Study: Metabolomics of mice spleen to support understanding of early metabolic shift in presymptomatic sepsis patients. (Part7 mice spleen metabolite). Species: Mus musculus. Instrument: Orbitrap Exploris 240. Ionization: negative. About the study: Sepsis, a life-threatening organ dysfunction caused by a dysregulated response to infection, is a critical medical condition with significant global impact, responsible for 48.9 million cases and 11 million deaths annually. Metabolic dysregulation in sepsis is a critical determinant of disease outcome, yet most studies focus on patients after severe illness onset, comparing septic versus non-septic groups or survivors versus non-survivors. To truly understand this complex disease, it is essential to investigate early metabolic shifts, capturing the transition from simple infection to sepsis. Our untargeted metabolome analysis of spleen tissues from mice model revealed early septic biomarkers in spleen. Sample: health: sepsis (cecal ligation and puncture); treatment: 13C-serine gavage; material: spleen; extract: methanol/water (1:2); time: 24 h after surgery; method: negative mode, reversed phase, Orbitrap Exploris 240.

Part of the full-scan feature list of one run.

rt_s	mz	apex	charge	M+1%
338	639.177	9.2e4	-	-
338	127.870	8.6e4	-	-
338	440.184	7.6e4	-	-
338	197.902	6.6e4	-	-
338	134.988	6.5e4	-	-
339	381.162	4.0e5	-	-
339	102.949	3.4e5	-	-
339	318.167	3.3e5	1	13
339	274.141	3.1e5	-	-
339	288.157	2.5e5	1	15
339	691.333	1.6e5	1	34
339	364.172	1.1e5	-	-
339	314.136	9.4e4	-	-
339	212.104	7.6e4	-	-
340	379.175	1.1e5	-	-
340	457.192	8.3e4	-	-
340	414.028	7.9e4	-	-
340	267.073	6.7e4	-	-
340	344.183	5.7e5	1	17
340	317.126	4.9e5	-	-
340	609.337	4.2e5	1	33
340	393.128	2.1e5	-	-
340	536.294	2.0e5	-	-
340	424.058	1.9e5	-	-
340	302.172	1.7e5	-	-
340	396.127	1.6e5	-	-
340	389.184	1.4e5	-	-
340	292.130	1.4e5	1	16
340	379.060	1.2e5	-	-
340	559.278	6.9e4	-	-
341	488.158	4.8e5	-	-
341	524.134	4.1e5	-	-
341	220.129	3.6e5	-	-
341	399.225	3.6e5	-	-
341	341.984	3.2e5	-	-
341	317.045	2.5e5	-	-
341	272.162	2.4e5	-	-
341	343.981	1.9e5	-	-
341	399.272	1.7e5	-	-
341	380.230	1.5e5	-	-
341	308.005	1.5e5	-	-
341	307.016	1.4e5	-	-
341	285.107	1.3e5	-	-
341	300.042	1.3e5	-	-
341	526.131	1.3e5	-	-
341	360.177	1.2e5	-	-
341	218.117	1.1e5	-	-
341	173.926	1.1e5	-	-
341	342.992	1.0e5	-	-
341	459.209	1.0e5	-	-
341	319.045	1.0e5	-	-
341	312.042	9.4e4	-	-
341	490.289	9.1e4	-	-
341	243.116	8.8e4	-	-
341	144.923	7.7e4	-	-
341	271.039	7.7e4	-	-
341	253.096	7.3e4	-	-
341	280.116	6.6e4	-	-
342	349.152	3.1e5	-	-
342	329.183	1.7e5	-	-
342	436.134	1.6e5	-	-
342	303.120	1.3e5	-	-
342	590.285	1.0e5	-	-
342	322.141	9.2e4	-	-
342	514.213	9.1e4	-	-
342	436.196	8.2e4	-	-
342	290.115	7.5e4	-	-
342	326.095	6.9e4	-	-
342	307.856	7.7e4	-	-
342	673.317	7.2e4	-	-
343	430.181	4.3e5	1	20
343	160.842	3.1e5	-	-
343	128.878	1.3e5	-	-
343	379.184	9.6e4	-	-
343	441.176	9.4e4	-	-
343	330.167	9.2e4	-	-
343	352.164	7.8e4	-	-
343	595.183	7.6e4	-	-
343	528.268	7.0e4	-	-
343	563.245	6.9e4	-	-
343	519.192	6.7e4	-	-
344	373.209	1.3e5	-	-
344	368.995	1.2e5	-	-
344	172.868	1.1e5	-	-
344	346.162	1.0e5	-	-
344	217.866	9.1e4	-	-
344	183.848	8.5e4	-	-
344	330.052	7.9e4	-	-
344	344.183	5.6e5	1	15
344	358.123	4.8e5	1	14
344	389.053	3.5e5	-	-
344	338.184	2.9e5	1	14
344	452.176	2.1e5	-	-
344	379.024	2.1e5	-	-
344	896.998	1.9e5	2	91
344	374.160	1.7e5	-	-
344	170.871	1.5e5	-	-
344	354.144	1.4e5	-	-
344	344.055	1.3e5	-	-
344	131.035	1.3e5	-	-
